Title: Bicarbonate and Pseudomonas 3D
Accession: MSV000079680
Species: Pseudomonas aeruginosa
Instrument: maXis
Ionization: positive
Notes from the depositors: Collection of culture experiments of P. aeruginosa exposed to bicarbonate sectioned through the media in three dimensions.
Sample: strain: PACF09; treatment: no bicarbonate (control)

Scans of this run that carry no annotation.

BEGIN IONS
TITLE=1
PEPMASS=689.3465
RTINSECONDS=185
689.3555 74
599.3036 72
593.3251 17
575.2625 20
517.4176 16
517.2006 16
500.0220 16
484.2734 25
463.1889 27
462.1841 50
456.2868 25
456.2132 47
446.1744 16
445.1579 19
444.1748 26
431.1822 16
408.1637 17
381.4044 16
381.1249 16
367.1908 19
361.7034 17
355.2329 100
336.1641 16
305.1718 21
298.1013 18
259.1150 16
258.1085 53
242.1486 18
228.1752 17
227.1750 27
221.1094 16
205.0844 17
199.1803 16
156.1237 16
127.0828 17
84.0436 17
END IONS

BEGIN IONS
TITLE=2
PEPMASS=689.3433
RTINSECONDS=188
689.3476 40
687.3662 67
686.3746 50
675.3248 42
674.3444 72
660.3503 34
595.2781 39
544.2217 35
533.2499 35
518.7385 35
492.0749 37
479.2471 51
478.3740 36
478.2472 100
477.8046 35
477.2573 34
474.2226 48
466.9432 40
465.1623 34
462.2233 56
462.1834 45
460.2357 83
457.2127 62
456.2043 72
442.2654 54
428.2170 40
426.1610 34
414.2059 42
407.1482 47
383.8579 48
383.2422 34
363.6757 38
341.1758 34
330.1628 37
215.1146 34
169.1373 38
END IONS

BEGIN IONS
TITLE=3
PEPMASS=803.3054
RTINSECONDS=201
801.3256 44
787.4091 58
765.8040 66
751.9523 44
674.3286 45
656.3210 54
651.2486 46
649.9252 39
594.2758 37
587.3510 42
587.2917 56
577.8746 39
521.8767 41
479.2419 57
478.2568 40
470.2137 45
467.2441 46
460.2369 42
430.2335 36
421.1776 37
405.2253 47
357.2073 46
355.2346 61
352.1421 39
342.8597 37
300.1884 37
289.0959 36
277.1952 38
217.0813 36
205.1110 39
205.0809 100
204.9715 47
198.0721 39
187.0688 56
145.0483 39
85.0306 36
END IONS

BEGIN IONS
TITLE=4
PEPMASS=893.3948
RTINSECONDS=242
893.3871 10
890.4959 6
845.3707 6
802.7698 8
720.3118 6
718.4670 8
692.5276 7
666.1977 7
648.1432 9
632.9348 7
628.3421 6
615.3794 7
590.7576 6
541.9340 6
539.2809 7
523.0859 7
507.5406 10
420.1506 6
418.2296 6
410.9642 7
349.6884 6
347.1949 8
341.1543 6
332.2072 8
330.2102 7
312.2342 8
308.0543 6
299.0772 9
270.1451 6
218.1214 15
217.1188 100
205.1396 9
199.1032 6
159.0736 7
152.0573 6
67.0335 8
END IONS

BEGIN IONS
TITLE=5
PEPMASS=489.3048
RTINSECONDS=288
489.2984 100
487.3116 42
467.9453 33
413.2757 66
410.9643 25
400.1200 34
394.3435 31
363.1988 26
359.2393 36
346.2363 36
344.9909 28
315.1036 34
311.0552 32
299.0739 40
294.9560 23
289.0151 25
283.1414 35
275.1572 23
268.1134 29
267.1898 43
265.1156 27
264.1248 32
257.1767 28
253.0587 29
252.1519 39
245.9749 44
245.0374 26
244.1731 24
230.1537 24
196.1216 33
194.9985 27
184.0746 25
176.7880 32
175.0742 24
170.9534 29
112.9933 31
END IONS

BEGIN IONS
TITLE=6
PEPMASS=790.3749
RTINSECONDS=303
568.2574 5
562.2081 5
512.2894 7
510.2972 5
509.2569 5
507.2000 5
505.2723 5
504.2683 8
489.3082 6
488.2917 10
463.1839 5
458.9199 6
442.2071 5
431.3063 5
412.2746 5
369.0292 5
363.0242 7
353.2360 6
329.0622 8
328.2660 5
328.2298 5
328.1902 5
327.0650 36
326.0714 24
325.0680 100
279.0683 5
261.1607 5
235.1168 7
227.1207 8
209.1046 6
172.0399 10
171.9684 5
141.1344 8
128.0513 6
103.1163 5
100.0271 6
END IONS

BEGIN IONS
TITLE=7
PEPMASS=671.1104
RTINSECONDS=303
658.2018 10
631.2522 12
615.1077 10
546.9940 10
542.7344 12
539.9270 11
523.2900 9
520.2211 9
504.9372 10
504.2719 9
495.0031 13
488.2929 16
445.3981 12
443.1732 11
423.7231 10
413.2722 10
391.0167 10
384.8715 18
369.2126 9
369.0331 12
363.1795 13
348.0511 36
347.0504 100
346.9576 10
327.0640 13
303.0590 24
297.1104 10
275.7673 14
247.0015 9
246.0061 22
233.1731 14
202.0422 10
198.8983 10
129.1022 10
112.0506 11
83.0479 10
END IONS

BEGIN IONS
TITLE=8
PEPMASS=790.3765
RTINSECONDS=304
790.3877 6
751.4081 7
700.1442 7
640.6901 8
608.6814 8
559.4218 7
547.5293 7
522.3451 7
522.2315 6
512.2404 7
489.3094 11
488.4049 6
488.2916 6
438.2036 7
413.2644 6
391.0110 7
368.2433 11
334.1630 7
328.1256 6
328.0657 8
327.0719 15
326.0681 22
325.1258 6
325.0667 100
321.1273 10
281.0779 6
255.2453 8
222.9254 10
206.0917 7
190.0312 14
184.0746 7
184.0688 8
172.0598 10
136.0773 7
105.8637 6
69.0983 9
END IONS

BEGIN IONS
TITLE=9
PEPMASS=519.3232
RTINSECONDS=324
511.1479 8
460.9881 9
455.2188 7
454.3244 8
428.2161 6
398.8646 6
373.0963 6
353.9953 7
347.1506 8
345.0686 6
326.0370 6
323.1611 6
299.8273 8
275.1705 7
267.1866 7
266.0668 6
266.0441 10
263.0405 7
261.1693 22
260.1658 100
260.0571 7
259.9866 7
258.1437 16
247.0893 7
244.1701 9
236.0660 8
235.1354 12
216.9704 11
208.9238 6
207.1691 7
207.1290 7
184.0720 8
117.9942 9
115.9624 10
113.0948 10
75.9078 6
END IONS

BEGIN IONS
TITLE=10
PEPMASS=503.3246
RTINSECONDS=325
503.3212 9
484.2401 11
428.1993 10
393.0496 9
375.2147 10
347.9656 8
328.8244 9
323.1930 8
319.9100 9
305.0436 10
293.1458 9
281.1844 8
277.1424 9
273.1099 14
271.0835 10
263.1595 8
263.1144 10
261.1640 16
260.1654 32
260.0601 7
258.1594 8
249.1243 7
246.1703 17
245.1728 30
244.1704 100
243.1676 11
242.1585 16
240.0900 10
238.0978 8
231.2134 9
221.0830 8
219.0718 10
217.0873 16
215.1761 11
185.0846 11
136.9296 10
END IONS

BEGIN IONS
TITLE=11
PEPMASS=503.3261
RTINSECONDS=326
446.0317 7
445.6750 5
389.1613 7
383.1963 9
375.1836 8
368.7657 7
362.2897 5
324.8710 7
322.8534 6
314.1441 11
307.1475 6
301.1466 6
290.9713 8
286.3141 6
261.1628 29
260.2202 10
260.1656 91
256.9469 7
247.9270 7
247.2076 5
245.2115 6
245.1707 28
244.9395 5
244.1702 100
235.0984 9
227.1416 7
208.1026 8
179.0362 8
177.1157 8
164.9254 7
160.0653 5
158.0646 10
110.0730 11
107.9663 7
83.0515 10
50.0029 5
END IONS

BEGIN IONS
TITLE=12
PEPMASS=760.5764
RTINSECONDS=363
742.6270 8
637.9045 8
627.9525 11
620.7305 12
592.1151 9
569.4423 9
559.4161 8
559.2939 10
539.0262 9
501.3652 10
491.1316 10
460.2022 9
447.2498 8
439.2021 10
437.1791 12
425.2381 9
425.1602 9
416.0284 10
394.8640 9
387.6959 8
385.0388 9
384.0799 10
379.2372 11
357.0342 9
338.1642 9
328.2367 8
298.9118 9
237.1204 9
185.1033 9
184.0735 100
181.0901 14
135.0817 9
129.1053 13
117.0716 11
115.0904 12
101.9588 11
END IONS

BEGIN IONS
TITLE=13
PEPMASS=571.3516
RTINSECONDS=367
542.2380 7
524.3310 7
495.0641 7
470.2604 7
399.7690 7
397.1560 7
381.1361 8
376.9023 6
371.1242 7
369.2501 8
367.8991 7
333.2107 7
313.0313 7
300.1948 8
299.3103 7
293.2018 7
288.1948 31
287.2260 6
287.1809 21
286.2263 13
286.1789 100
272.1943 7
268.2755 7
265.1071 8
264.0788 8
257.1123 7
251.1547 7
246.9229 9
240.0802 7
219.0477 8
201.1104 7
197.1357 8
191.1311 7
160.0751 7
156.0837 9
121.1522 8
END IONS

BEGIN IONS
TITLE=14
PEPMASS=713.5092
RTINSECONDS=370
711.3438 5
653.2739 5
642.2851 6
608.9846 5
595.6806 5
576.4918 5
575.5123 5
565.2520 5
552.2645 6
544.8849 5
439.1985 5
438.1957 7
437.1895 17
402.2215 7
399.3999 7
391.1125 9
310.2278 5
303.2025 5
301.3156 14
300.3058 24
299.3481 9
299.3058 100
298.2180 7
283.2819 23
282.2761 28
265.1948 6
263.1721 7
255.1147 5
252.2683 6
240.2437 5
239.2372 5
219.0568 6
198.8730 5
164.0101 10
126.1612 5
120.0826 6
END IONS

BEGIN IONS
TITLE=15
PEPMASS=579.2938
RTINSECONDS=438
531.2088 13
524.5316 12
467.2738 13
403.4342 13
365.2314 12
351.1725 12
341.3142 15
323.2675 14
321.2015 12
319.2222 16
316.8273 13
308.2308 12
307.2253 13
305.2088 17
303.1978 24
303.1400 14
302.1494 13
301.2198 20
301.1434 100
293.1793 11
291.1916 12
289.1530 24
282.0580 14
279.1544 11
277.2479 11
265.2691 12
257.1124 12
226.9767 17
210.1117 11
206.0143 12
195.1036 12
173.0073 13
155.0118 11
149.0229 11
124.0776 12
123.1163 14
END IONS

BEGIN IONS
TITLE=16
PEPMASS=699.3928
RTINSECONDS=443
699.3914 100
556.3367 10
553.3295 16
546.3388 10
528.2585 12
526.1954 12
504.2992 11
482.3189 10
435.2621 11
424.2799 13
423.1178 11
408.3043 25
391.2781 13
388.2758 12
387.2072 12
385.2304 11
377.2606 13
377.1462 11
363.2856 12
363.2510 11
359.3371 13
337.2693 9
335.1314 10
333.1279 14
315.1028 24
281.2678 11
279.1946 11
279.1315 11
225.1359 14
185.0845 9
184.0767 40
140.0616 16
135.1073 14
123.0834 10
119.0914 13
81.0672 10
END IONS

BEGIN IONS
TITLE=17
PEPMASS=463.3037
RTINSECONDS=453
463.3042 100
460.3945 9
423.2159 10
422.8356 9
422.1941 8
416.3735 8
385.3123 8
381.2842 11
377.2026 14
369.1744 7
356.2912 7
337.1673 7
336.1898 7
307.2278 8
305.1963 7
293.1660 7
284.8462 8
274.7746 8
269.1479 9
253.1565 7
231.9363 7
225.1627 8
221.1538 11
219.0540 10
215.0827 10
197.1333 10
186.0859 9
184.0798 11
181.1324 11
170.0526 7
169.0922 13
149.0256 8
125.1051 8
109.0991 8
109.0700 7
107.0902 11
END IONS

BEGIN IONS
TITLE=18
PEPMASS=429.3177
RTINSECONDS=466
429.3194 100
413.2802 9
410.3475 9
385.3005 9
380.3842 12
325.3291 11
324.3225 21
321.2766 9
307.2416 12
303.1888 9
292.2749 10
246.1306 9
229.1233 9
190.1680 9
185.0250 9
182.1001 10
181.0795 9
173.1016 9
151.1442 10
144.0767 10
141.1226 9
139.1154 9
137.1319 9
135.1165 12
132.1029 11
130.9983 11
123.1142 12
122.0621 9
121.1065 10
118.0871 9
109.1053 12
104.0713 12
102.0673 11
86.0957 19
79.0590 16
75.0166 11
END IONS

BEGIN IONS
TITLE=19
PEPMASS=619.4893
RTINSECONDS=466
503.2635 6
497.1459 5
478.3481 5
389.0320 6
367.3090 5
361.2915 7
349.2905 8
347.2650 7
346.2581 5
344.2672 7
336.2699 5
334.2390 5
333.2366 5
331.2293 6
323.2503 7
323.2387 5
323.2238 11
323.1856 5
322.2433 20
322.1359 5
321.2399 100
321.1980 5
320.2192 7
319.2224 7
317.2098 6
314.9445 5
309.1960 5
307.2277 6
306.2494 5
304.8352 5
237.2920 5
224.0203 7
192.1111 5
177.1157 6
164.0732 5
151.1125 5
END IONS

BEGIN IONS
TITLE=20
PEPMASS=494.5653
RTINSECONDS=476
494.5656 100
491.3346 9
473.3181 8
459.7932 8
449.3208 7
414.3356 9
413.3165 12
403.2829 9
385.0274 9
379.3149 8
377.3236 9
355.2113 7
333.2475 7
323.2250 8
322.2536 11
306.2876 9
301.1397 7
297.1412 7
278.2155 8
253.1944 8
242.2910 8
237.1450 8
228.9758 7
215.1089 9
207.0944 8
207.0666 10
205.1964 11
203.0748 8
201.1672 9
184.0718 11
176.0300 9
165.0965 9
138.0880 7
123.0546 8
95.0855 8
86.0971 10
END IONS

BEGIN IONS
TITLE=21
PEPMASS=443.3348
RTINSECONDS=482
443.3335 100
407.3289 10
401.2616 12
396.3233 14
380.8535 14
369.3271 10
367.0805 10
361.3180 10
358.9979 10
354.2866 10
332.1163 14
328.2525 12
282.8735 13
280.7578 10
279.1513 13
270.0142 14
247.2139 11
235.1168 13
220.1734 10
193.1540 13
192.1441 13
187.1537 15
177.1607 10
169.1180 10
161.1259 11
151.0758 12
149.1348 17
147.0495 10
142.0096 16
140.0666 12
136.1235 15
122.0665 14
118.0934 14
107.0861 13
98.1020 11
84.0874 12
END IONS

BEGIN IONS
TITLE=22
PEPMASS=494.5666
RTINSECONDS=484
494.5678 100
492.3752 7
469.2238 7
455.3082 7
414.3217 7
413.5034 7
413.3266 13
413.1316 8
410.1994 8
405.2462 7
403.1840 7
377.2225 7
333.1938 7
323.2229 7
321.1455 7
309.1232 7
289.2520 8
282.9443 7
271.3196 8
270.3174 13
269.1139 8
267.1479 9
251.1210 7
251.0801 7
245.1870 7
192.1170 7
186.1465 7
185.0794 8
184.0694 7
175.1006 8
173.0889 8
156.9772 7
155.0059 7
123.0814 8
97.1006 9
89.0626 7
END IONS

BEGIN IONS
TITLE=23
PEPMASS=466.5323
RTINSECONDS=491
466.5351 100
449.7925 9
427.9232 12
419.2688 13
417.3349 11
413.3324 11
347.8836 10
333.2763 10
305.2446 12
284.2859 10
278.1755 11
265.1559 13
264.1146 9
245.2237 12
242.2815 11
225.1088 11
225.0551 9
224.0869 10
202.1228 9
201.1980 11
192.1384 11
189.0866 9
188.0984 9
188.0547 9
181.0820 9
172.9786 10
169.1592 12
164.1424 10
151.1172 9
147.1217 10
140.0736 15
127.0648 9
123.1141 17
121.0692 11
101.0689 11
96.0766 12
END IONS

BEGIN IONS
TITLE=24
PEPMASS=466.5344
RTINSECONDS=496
466.5351 100
450.5140 9
418.3063 9
392.8562 8
389.3377 9
388.6986 9
357.0644 9
346.1286 10
335.2936 12
311.1950 10
254.2139 10
243.2821 11
214.2525 9
213.0728 9
205.2134 8
204.0220 10
202.1280 13
201.0515 12
199.0525 9
184.9816 8
184.0735 10
175.1081 11
159.1035 10
158.0896 9
153.0909 10
149.1299 11
147.1218 11
140.0807 10
137.0923 11
135.1165 10
135.0679 9
133.0861 9
131.0825 11
118.0717 11
107.9249 8
91.0602 10
END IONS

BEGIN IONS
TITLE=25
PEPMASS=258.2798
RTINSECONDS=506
256.2594 4
256.1894 7
253.2737 6
217.1548 6
217.1226 6
214.0899 5
213.0963 5
203.8009 4
202.0932 7
197.0999 4
189.0821 6
188.0729 14
186.0577 7
182.0896 4
176.0701 10
175.0627 100
174.0529 5
169.0794 4
162.0863 6
162.0594 6
161.1134 5
158.0573 7
155.0799 5
147.0659 24
146.0607 22
144.0829 7
133.0525 12
130.0675 6
129.0762 6
123.0812 4
119.0758 7
117.0761 7
108.0883 4
104.0471 6
103.0599 5
78.9089 4
END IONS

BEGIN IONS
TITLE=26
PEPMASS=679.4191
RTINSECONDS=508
679.4233 100
677.4933 9
537.5142 7
523.5177 7
516.3560 7
399.2693 9
393.3294 7
380.3224 8
379.2614 11
363.2826 8
362.1575 7
353.2643 11
351.2491 16
350.3354 10
350.2740 8
349.2699 12
347.2578 9
343.2539 8
335.2502 8
333.9811 7
327.2834 7
324.8784 9
323.1937 8
321.2839 7
321.2369 7
307.1582 8
300.1197 9
297.1893 7
294.2802 8
269.1298 8
264.3056 9
242.1395 7
236.0169 10
184.0755 16
125.0029 7
95.0875 8
END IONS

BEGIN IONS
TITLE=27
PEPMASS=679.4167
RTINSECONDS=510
679.4170 84
567.3470 10
534.3607 9
491.2589 10
420.2433 16
419.3065 10
410.6650 11
409.2885 11
401.1295 9
397.3443 9
396.2870 9
380.2828 11
378.3122 10
354.2700 11
353.2655 28
352.2591 16
351.2493 100
350.2796 13
350.2231 21
349.2714 19
349.2344 25
349.2074 10
346.2909 11
343.1832 9
337.2215 9
336.1382 9
311.9947 11
281.1339 11
275.2290 11
269.1357 10
238.2265 10
231.1071 9
221.1539 10
186.0780 11
184.0768 13
95.0834 11
END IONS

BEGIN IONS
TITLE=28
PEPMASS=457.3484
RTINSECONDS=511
457.3527 100
454.5024 19
438.5022 6
424.3814 6
413.3159 10
411.3421 8
403.3582 6
359.3025 6
347.8611 6
341.3003 6
309.1606 6
304.1722 7
297.1373 6
285.2418 7
279.2040 7
275.2324 8
261.1378 6
244.8656 7
226.2524 7
215.1406 6
207.1398 9
207.0626 6
199.9479 7
189.1685 7
184.0741 12
181.1220 6
180.1149 6
173.0647 6
157.0613 8
152.0741 6
147.1192 7
124.0842 14
118.0889 7
107.0839 6
101.0714 8
96.0453 8
END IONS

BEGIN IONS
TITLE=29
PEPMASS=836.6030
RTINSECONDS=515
836.6046 20
832.7010 5
818.5832 6
783.5762 7
778.5895 5
719.5113 6
718.4902 5
679.4593 5
647.6826 6
577.5205 13
576.5007 8
575.5170 7
525.3933 5
494.5681 5
482.5269 5
465.2743 6
425.2838 5
404.2618 5
342.3007 5
341.2974 6
322.0112 6
314.1162 5
283.0190 6
280.2686 5
273.0147 5
264.0568 5
204.0920 9
186.0757 5
185.0790 7
184.0729 100
162.0711 6
147.0038 5
142.9469 6
138.0508 5
86.0917 5
85.0948 5
END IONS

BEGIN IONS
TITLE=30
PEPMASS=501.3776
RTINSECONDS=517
501.3784 100
487.3773 11
325.2407 11
301.1675 15
263.1854 11
257.1161 15
249.1557 12
242.0684 12
236.0902 13
233.1095 13
228.1526 13
209.1133 11
208.1515 14
201.1955 13
199.0807 12
197.0816 26
193.0436 11
181.1198 21
180.0699 12
179.0746 29
175.1556 12
172.1171 11
165.1630 11
165.1170 13
159.9900 14
150.0977 12
149.0839 13
136.0633 16
133.0335 12
131.0826 12
124.0845 25
119.0914 13
119.0524 16
118.0783 12
107.0862 11
86.0964 17
END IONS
